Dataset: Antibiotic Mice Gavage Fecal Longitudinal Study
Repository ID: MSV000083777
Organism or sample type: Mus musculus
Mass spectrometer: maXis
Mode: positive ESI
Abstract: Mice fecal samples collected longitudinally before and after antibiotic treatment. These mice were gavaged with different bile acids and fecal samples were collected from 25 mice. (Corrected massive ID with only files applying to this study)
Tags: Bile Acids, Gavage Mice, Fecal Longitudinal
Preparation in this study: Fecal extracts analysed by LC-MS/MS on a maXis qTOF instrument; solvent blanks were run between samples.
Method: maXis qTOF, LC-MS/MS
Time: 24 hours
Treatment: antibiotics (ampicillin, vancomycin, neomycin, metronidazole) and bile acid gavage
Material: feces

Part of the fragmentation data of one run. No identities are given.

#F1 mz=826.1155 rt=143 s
112.0473 4
138.0559 7
146.0568 5
152.0551 7
188.0708 54
189.0710 12
204.0886 39
205.0935 13
207.0969 9
274.0980 10
326.1794 5
366.1386 6
385.0675 4
621.8901 5
621.9321 9
622.0266 100
623.0369 29
624.0359 5
635.3163 4

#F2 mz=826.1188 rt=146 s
127.0306 4
128.0724 4
138.0549 7
146.0542 3
179.0471 4
188.0732 60
189.0774 12
204.0854 19
205.0972 44
255.1042 4
322.0781 4
349.1070 4
366.1472 7
622.0309 100
623.0332 19

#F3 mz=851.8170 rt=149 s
126.0491 8
138.0498 13
154.0590 5
155.0349 5
163.0646 8
167.0342 5
168.0685 15
170.0708 5
186.0812 9
197.0469 10
204.0847 65
214.0689 6
214.1330 6
215.0529 5
229.1511 24
230.1596 6
231.1699 11
233.1470 4
256.0882 18
274.0906 100
275.0960 7
292.1013 48
293.1007 10
328.1598 6
348.1245 5
363.0139 6
366.1400 86
367.1432 6
501.1443 5
528.1854 10
529.1912 8
622.0342 7
657.2427 6
690.2396 5
691.0844 5
691.2446 9

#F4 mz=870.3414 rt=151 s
126.0562 6
138.0550 8
145.0496 10
163.0614 100
164.0673 5
168.0684 6
173.0940 51
186.0804 7
204.0860 66
205.0972 5
206.0896 4
274.1419 14
325.1152 27
329.1880 4
337.1602 3
347.0962 12
366.1414 26
367.1440 9
368.1387 3
431.2083 5
454.2157 4
502.2715 4
509.1479 12
512.1987 3
528.1908 8
532.2506 7
690.2558 7
691.2472 4
704.2960 6
704.3468 17
705.3531 10
706.3708 4
708.2781 3
726.3273 24
727.3401 7
789.3177 4

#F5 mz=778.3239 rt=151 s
127.0374 4
145.0521 5
163.0590 30
168.0690 4
173.0909 15
186.0725 9
204.0853 100
205.0874 3
206.0953 4
213.1231 3
217.1124 3
274.1363 10
325.1097 6
329.1795 3
366.0772 3
366.1380 16
367.1414 6
431.2131 4
496.2266 5
501.2729 6
503.2650 3
528.1841 12
529.1871 4
532.2687 9
535.2471 4
704.3446 20
705.3435 6

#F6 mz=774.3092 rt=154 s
85.0121 5
126.0558 17
138.0550 22
145.0477 8
163.0594 51
164.0680 6
168.0672 18
173.0922 51
186.0744 19
199.1055 4
204.0869 100
211.0616 3
274.1412 11
275.1472 3
324.1263 4
329.1821 6
347.0948 4
366.1371 24
368.1245 6
369.1291 6
431.1836 6
431.2160 8
437.1995 5
501.2659 11
532.2552 22
533.2719 6
535.2466 4
579.2808 4
639.3101 4
690.2332 4
704.1855 3
704.2634 4
704.3521 31
705.3505 8
714.2870 4
735.3242 6

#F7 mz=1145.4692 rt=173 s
138.0580 5
203.0981 4
204.0875 29
233.1504 21
265.1183 5
266.1201 9
274.0973 5
309.0861 5
310.1797 6
325.1353 4
366.1342 14
367.1190 4
442.1606 5
444.2018 5
461.2467 7
480.2452 5
497.1856 6
497.2600 100
498.2740 37
504.1595 5
528.1932 4
623.2815 5
659.3295 14
787.2441 5
821.3677 27
822.3738 16
983.4059 4
983.4431 10
985.4454 5
1143.6619 5
1145.4803 12

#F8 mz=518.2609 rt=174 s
86.1014 7
112.0222 7
124.0419 9
129.0999 8
141.1018 6
146.0564 16
155.1170 11
167.1223 6
175.0942 6
179.1221 7
181.0955 54
182.0965 9
184.0749 9
185.0538 7
195.1134 7
197.0923 6
209.0908 32
210.0601 6
213.1203 100
214.1286 7
216.0430 7
218.0975 6
226.0970 7
229.1127 6
230.1283 7
233.1376 6
239.1141 8
243.0239 6
255.1591 7
268.0920 10
282.0310 6
310.1479 6
310.1785 43
311.1757 15
343.0049 7
356.1952 7

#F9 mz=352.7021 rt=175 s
85.0471 7
114.0925 8
120.0804 7
136.0615 75
137.0630 6
146.0590 25
159.1127 51
160.0404 6
162.0516 7
167.1254 6
174.0545 6
175.1211 12
177.0555 14
180.0395 6
184.1167 6
185.0436 8
185.0821 9
189.9955 6
192.0621 10
198.0460 6
201.1502 7
202.1090 17
203.1047 12
204.1079 9
206.1270 7
207.0688 8
212.0125 10
212.1031 8
215.0948 6
215.1423 18
220.1181 100
221.1253 17
222.0707 6
225.1290 7
276.1603 6
292.2451 6

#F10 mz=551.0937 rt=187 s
100.0424 9
106.0648 100
118.0661 8
146.0614 12
147.0453 10
160.0411 38
161.0424 12
173.0685 24
174.0535 20
185.0862 8
191.0812 70
192.0638 7
192.0838 12
201.0635 42
201.1233 8
202.0635 10
207.0630 18
213.1194 12
218.0244 8
238.0496 14
241.0583 11
249.0666 34
259.0701 37
260.0733 10
267.0764 22
277.0652 37
278.0486 30
287.0841 16
294.0888 13
295.0752 30
310.1748 9
312.1011 44
313.1037 12
333.0906 68
334.0914 8
335.0907 8

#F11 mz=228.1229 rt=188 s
98.9372 7
106.0692 5
115.0526 26
117.0600 8
121.0095 9
130.0611 6
132.0829 5
137.0539 6
141.0520 6
142.0624 9
143.0794 5
155.0641 6
167.0745 7
168.0679 9
173.9859 6
182.0859 13
183.0909 100
184.0886 10
184.1093 5

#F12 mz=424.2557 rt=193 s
86.0942 5
95.0543 5
105.0349 6
107.0315 5
110.0591 5
119.0680 5
123.0564 100
130.0617 5
130.0878 10
134.0969 18
135.0463 5
144.0865 5
145.0876 5
146.0639 7
150.0894 5
167.1251 8
177.0547 10
178.0840 8
181.0296 5
185.9762 5
187.0709 5
189.0681 5
195.0717 5
198.0871 10
204.1007 10
213.1539 5
226.0786 5
236.1390 11
249.1196 5
256.0214 5
264.1236 13
266.0861 5
282.0647 5
309.0795 5
353.1614 6
364.0657 5

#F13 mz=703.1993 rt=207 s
98.9827 6
99.0385 6
109.0268 14
110.0724 6
115.0485 6
116.0682 6
127.0387 7
137.0818 7
147.0401 6
151.0432 6
162.0547 100
170.0555 8
173.0152 7
174.0522 10
190.0493 93
191.0453 9
207.0645 16
208.0614 15
210.0641 7
213.1150 7
219.0648 6
220.1208 6
226.1177 8
262.0593 6
280.0746 8
285.0942 7
299.0661 8
316.0829 6
334.0894 6
352.1038 11
419.1995 7
427.1640 6
460.1189 6
513.2520 6
541.2416 7
590.2525 7

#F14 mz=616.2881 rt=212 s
145.0278 12
163.0365 3
177.0544 100
178.0566 12
204.1011 3
213.1217 3
220.0987 3
265.1550 5
441.1870 5

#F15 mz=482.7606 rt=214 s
98.9738 5
136.0772 7
145.0277 7
158.0955 7
162.0517 9
177.0530 6
181.0929 5
184.0702 6
187.1439 100
188.1473 14
190.0648 7
203.1113 5
206.1182 6
209.0799 20
211.1306 5
213.0835 6
215.1375 48
216.1406 10
230.1451 8
234.1135 5
239.1712 7
241.1045 5
279.1217 6
291.1713 6
305.1906 8
308.1942 11
322.2145 12
344.1338 5
359.1433 6
397.1994 8
425.2126 19
437.2018 8
463.1628 9
467.2197 5
480.2487 6
481.2170 7

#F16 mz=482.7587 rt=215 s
101.0718 7
108.0849 5
130.0860 6
145.0268 6
147.1026 5
163.0429 20
171.1477 7
175.1180 6
177.0535 100
181.0871 6
187.1031 6
187.1440 59
191.0552 6
209.0854 12
211.0833 10
213.0844 6
215.0659 6
215.1402 36
216.1401 5
219.1098 12
220.0981 62
226.1254 6
234.1158 12
276.1603 5
290.1910 9
291.1668 27
292.2026 7
305.1773 8
308.1973 85
309.2012 13
322.2134 42
323.2156 9
425.2193 10
444.2577 6
467.2170 9
472.2633 6

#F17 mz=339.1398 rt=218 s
77.0430 4
97.0298 6
113.1044 5
115.0527 5
116.0723 4
117.0282 4
126.0165 8
127.0442 4
129.1041 6
130.0550 4
131.0816 5
136.0771 8
145.0271 30
146.0328 6
154.0161 5
156.0616 6
160.0363 5
177.0549 100
178.0611 12
190.9896 4
214.0355 5
218.0501 4
227.1113 4
228.1017 5
238.0444 5
239.1689 4
250.0798 5
262.1099 8
271.0986 8
279.9962 5
282.0028 4
282.0279 5
299.1152 5
313.1282 4
320.2053 6
331.1875 5

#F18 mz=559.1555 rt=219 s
146.0604 3
162.0551 100
163.0573 9
177.0533 8
178.0501 3
190.0512 37
191.0555 5
208.0582 13
262.0719 3
269.1461 4
279.1338 5
316.0777 5

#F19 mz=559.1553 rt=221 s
84.0440 4
116.0690 7
127.0892 4
137.0768 4
139.1068 4
146.0603 11
154.0631 4
157.0762 5
162.0285 12
162.0550 100
163.0571 7
174.0789 6
177.0585 4
184.0702 4
190.0471 56
195.1087 6
200.0669 4
201.1235 10
206.1106 6
207.1108 4
208.0630 26
209.1738 4
220.0966 4
221.1049 6
222.0603 7
226.1500 5
229.1567 5
235.0956 5
237.0900 5
244.0975 4
251.0967 6
269.1438 7
293.0690 4
337.0648 4
344.1955 4
362.1903 5

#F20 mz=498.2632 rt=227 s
84.0750 6
110.0737 5
113.0711 5
116.0688 7
117.0319 6
131.9811 5
145.0272 36
147.0429 7
156.0774 9
159.0939 7
160.0396 4
162.0245 5
162.0551 16
177.0567 100
178.0594 14
181.0548 6
187.0591 5
191.1349 6
204.1051 11
208.0531 5
209.1200 5
217.1559 5
224.1172 6
228.0500 5
231.1080 5
234.1126 30
236.1242 8
249.1264 7
251.1383 8
266.0983 8
275.1698 6
276.1941 5
306.1192 5
308.2015 6
322.2087 13
478.2463 5

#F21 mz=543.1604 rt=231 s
109.0254 3
126.0538 5
145.1004 3
146.0353 5
146.0610 100
147.0443 10
147.0661 8
160.1100 3
162.0548 9
174.0558 24
175.0611 4
187.1064 5
190.0506 9
192.0637 5
194.0732 3
204.0890 3
208.0561 3
249.1317 5
287.1391 4
297.2192 3
315.1121 4
315.2500 3
365.1945 3
394.2828 4

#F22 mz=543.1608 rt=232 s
109.0350 3
126.0915 3
128.0503 3
146.0599 100
147.0449 8
147.0611 14
162.0550 15
168.1450 3
174.0556 17
175.0541 4
177.0538 4
178.0611 3
187.1454 4
190.0517 10
191.0682 4
192.0682 6
196.1394 4
208.0581 5
211.1456 3
218.0503 5
227.1170 5
246.0759 8
275.1030 4
287.1502 5
320.2107 4
331.2240 3
336.1557 3
541.3386 3

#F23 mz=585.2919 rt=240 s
116.0718 6
120.0825 8
122.0611 8
126.0559 5
138.0560 12
162.0536 3
166.0507 100
167.0539 8
170.1156 4
181.0947 6
187.1463 4
251.1386 7
264.1381 4
277.1569 4
279.1306 4
295.1640 23
296.1703 10
541.2626 7
585.2921 9

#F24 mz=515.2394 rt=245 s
89.0384 4
91.0591 3
112.0374 4
126.0115 6
129.0683 5
136.0591 5
137.0639 7
145.0280 22
145.1005 6
146.0334 4
149.0626 4
158.1104 4
160.0761 4
162.0566 21
177.0123 4
177.0546 100
178.0595 15
181.0453 6
187.1004 4
205.0818 8
216.1013 4
223.1683 4
239.1380 5
251.1814 4
267.1729 4
271.0634 22
291.1986 4
315.1674 4
316.0721 4
321.1843 6
337.2459 6
339.1966 11
355.1527 4
381.1230 4
480.2438 4
499.2361 4

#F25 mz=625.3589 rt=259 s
207.0631 4
393.9735 7
455.9862 4
456.9959 4
475.9971 5
477.9882 7
540.0104 13
541.0059 6
558.0114 7
621.9540 4
622.0317 100
623.0349 33

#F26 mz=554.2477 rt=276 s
93.0631 4
103.0551 5
111.0912 4
116.0672 5
145.0293 4
149.1246 5
154.0919 7
166.0456 4
167.0699 4
177.0454 5
181.0902 4
183.1151 5
183.1463 6
185.1393 4
189.1613 4
204.1015 4
211.1467 5
227.1760 6
245.1449 6
267.1714 6
298.1954 11
324.1940 4
328.1383 4
351.0928 4
360.1364 8
414.2563 5
430.2031 6
438.1532 4
439.2704 4
462.2691 5
503.2629 5
509.2536 4
520.2791 4
536.2397 7
537.2394 4
554.2420 100

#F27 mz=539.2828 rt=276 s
81.0711 4
107.0907 6
110.0759 5
129.1005 6
148.0036 100
150.0011 10
159.0791 7
162.0470 4
166.1241 5
182.1110 4
190.1354 5
202.0805 4
233.1489 5
235.1136 4
241.1893 4
251.0182 4
260.2114 4
261.1419 6
322.2060 5
337.2472 10
339.2534 4
359.2413 4
395.2570 23
396.2663 5
410.2419 5
413.2658 23
414.2711 10
415.2719 6
484.2465 20
485.2542 14
502.2735 12
503.2587 4
520.2667 5
521.2623 7
522.2573 5
537.2851 4

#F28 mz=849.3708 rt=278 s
147.0439 46
177.0548 100
178.0599 14
197.1323 5
207.0662 10
208.0607 11
235.1402 5
248.1316 7
261.1323 5
282.1809 6
291.1364 8
298.1071 5
323.0229 5
323.0891 43
324.0901 13
411.1891 26
413.2701 15
422.1572 6
439.1429 5
439.1851 87
440.1859 17
441.1900 4
465.1697 6
557.2237 9
560.3542 5
579.3040 6
585.2226 34
586.2236 17
587.2322 17
588.2375 7
589.2469 5
615.2202 30
616.2376 12
617.2250 5
686.3116 5
849.3813 10

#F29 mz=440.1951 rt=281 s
130.0490 3
145.0305 15
146.0287 5
177.0543 100
178.0586 9
248.1273 4
265.1602 4
273.1863 3
301.1794 4
319.1858 10
422.1523 7
423.3026 3
440.1995 4

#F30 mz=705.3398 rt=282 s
131.0831 5
159.0868 4
161.1338 4
162.0551 32
163.0627 4
176.0384 4
177.0570 4
190.0473 28
191.0513 7
191.1751 5
197.0831 7
207.0670 8
208.0229 11
208.0606 100
209.0638 12
227.0114 5
227.1370 8
230.0515 5
263.1108 7
272.9917 4
286.1823 5
288.1830 4
311.2633 4
319.2396 4
329.0614 6
337.2560 5
338.2108 5
348.1444 4
355.2567 7
380.1134 4
383.1834 5
427.1944 5
462.2514 7
464.2589 4
480.2780 15
481.2725 9

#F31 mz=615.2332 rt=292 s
98.0633 6
138.0652 4
145.0274 20
159.1185 4
165.1315 4
175.1152 5
177.0548 100
178.0573 22
179.0667 8
192.0659 4
193.0573 7
217.0813 3
217.1247 5
228.1365 4
231.1177 4
232.1476 4
245.0736 5
246.1141 7
256.0591 7
275.1782 6
278.1592 4
287.1559 4
302.0472 5
316.1115 5
317.1119 4
353.1011 3
359.2015 10
387.2083 6
422.1729 4
423.1519 8
424.1931 4
439.1897 39
440.1905 10
441.1953 4
464.2762 4
571.3068 4

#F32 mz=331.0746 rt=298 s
77.0391 5
98.0060 5
148.9599 5
166.0632 4
181.0090 4
182.0601 21
184.0787 6
194.0576 7
200.0563 12
228.0469 100
229.0515 10
230.0354 10
232.0249 6
314.0976 5
318.0797 4
325.0849 5

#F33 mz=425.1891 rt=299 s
117.0318 8
119.0345 4
137.1165 4
139.0245 4
140.1071 5
141.0934 5
145.0277 28
147.0434 60
148.0419 7
157.1063 4
163.0400 7
172.0616 5
175.0400 4
177.0545 100
178.0600 11
181.0583 5
185.1405 5
196.0411 5
210.0906 4
229.1527 6
242.1125 4
261.1275 5
267.0654 4
308.0016 5
308.0707 9
318.2059 5
319.9677 5
325.1063 9
351.0900 7
352.0875 6
354.2747 8
358.1007 5
382.1688 6
383.1383 6
390.2881 4
422.1614 11

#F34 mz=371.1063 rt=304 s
95.0487 7
123.0684 5
129.1005 8
145.0460 7
159.1198 6
166.0647 8
182.0616 7
194.0662 9
195.0606 6
199.0488 7
202.0963 6
209.1706 7
211.1005 5
216.1954 6
218.9410 6
220.0673 8
227.0401 6
228.0462 100
229.0532 10
230.0494 14
241.1077 5
244.1345 6
245.1690 6
247.1572 7
251.1808 5
252.9269 6

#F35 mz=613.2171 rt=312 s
107.0723 5
120.0830 6
126.0239 4
131.0818 4
139.1230 4
141.0161 5
144.1001 7
145.0289 24
145.1038 6
151.0715 4
154.1598 5
165.0955 5
168.1040 5
173.1292 7
177.0533 100
178.0588 15
189.1473 4
201.1267 5
229.1499 6
266.0654 5
273.2187 10
274.1209 4
341.1865 11
359.2072 7
366.1017 6
367.0912 5
381.2000 5
398.3088 5
415.3243 5
416.3269 5
420.1302 5
434.3311 5
437.1216 5
437.1620 7
438.1738 7
531.2403 5

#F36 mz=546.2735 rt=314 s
85.0300 19
123.0437 27
124.0435 4
144.1013 9
149.0617 4
151.0809 3
163.0754 9
165.0927 4
177.0592 4
214.1022 4
277.2131 13
278.2140 4
305.2075 51
306.2126 11
307.2189 4
323.2261 4
332.2308 4
407.2385 11
408.2416 5
466.3142 100
467.3207 24
468.3232 6

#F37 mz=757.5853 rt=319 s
109.0607 5
120.0826 8
121.0252 5
128.0474 6
129.0695 5
130.0681 5
175.0923 5
177.0540 17
215.1410 7
224.1411 6
241.1271 5
253.1410 5
255.1708 7
255.2189 5
261.1514 5
270.0833 5
273.1819 6
280.1161 5
291.1244 6
300.1600 6
308.1490 5
361.0114 5
361.2514 10
361.2850 100
362.2837 21
363.2930 5
365.3132 5
379.2207 6
379.2961 89
380.2989 23
381.2976 5
396.1291 5
551.2408 5
583.2605 10
623.0851 5
640.2343 5

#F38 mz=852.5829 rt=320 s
116.0707 4
147.0437 5
151.0806 3
161.0555 3
167.1425 4
177.0567 5
178.0579 4
215.1385 3
229.1530 9
233.1471 3
290.2051 3
333.1995 4
339.1996 4
344.2616 6
351.0809 4
354.1812 4
359.2305 7
360.1001 3
361.2195 3
361.2834 46
362.2889 18
365.3165 7
379.2938 100
380.2987 26
381.2592 5
381.3096 6
405.2173 3
407.2448 3

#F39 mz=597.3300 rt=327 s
83.0519 7
86.0960 6
116.0728 4
119.0822 7
140.0710 5
147.1124 5
167.0694 6
175.1189 8
177.1238 5
180.0775 8
191.0442 5
191.1432 5
201.1564 5
209.1806 5
210.0906 46
211.0916 9
217.1963 5
228.1010 8
235.0779 5
238.0860 100
239.0856 15
255.1080 7
256.0992 25
275.0996 5
323.1755 17
324.1893 15
335.2007 6
351.1623 12
356.0350 6
378.1489 5
424.2421 5
437.2505 6
464.2451 6
498.2511 5
581.1942 5
594.2699 5

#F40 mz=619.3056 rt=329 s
120.0825 7
147.0417 7
155.0829 7
165.0894 8
177.0563 8
191.1048 7
197.0819 7
243.9563 6
270.9169 7
287.9537 11
289.9484 7
290.9348 11
293.2146 6
300.1437 6
331.9519 8
351.9677 21
353.9689 7
393.9706 20
394.9627 9
411.9803 6
413.9772 16
415.9739 21
416.9608 6
443.2383 22
444.2464 12
455.9843 23
458.9929 6
475.9924 18
477.9266 6
477.9893 42
478.9427 6
519.9876 7
540.0043 100
541.0164 8
558.0214 35
619.3148 14
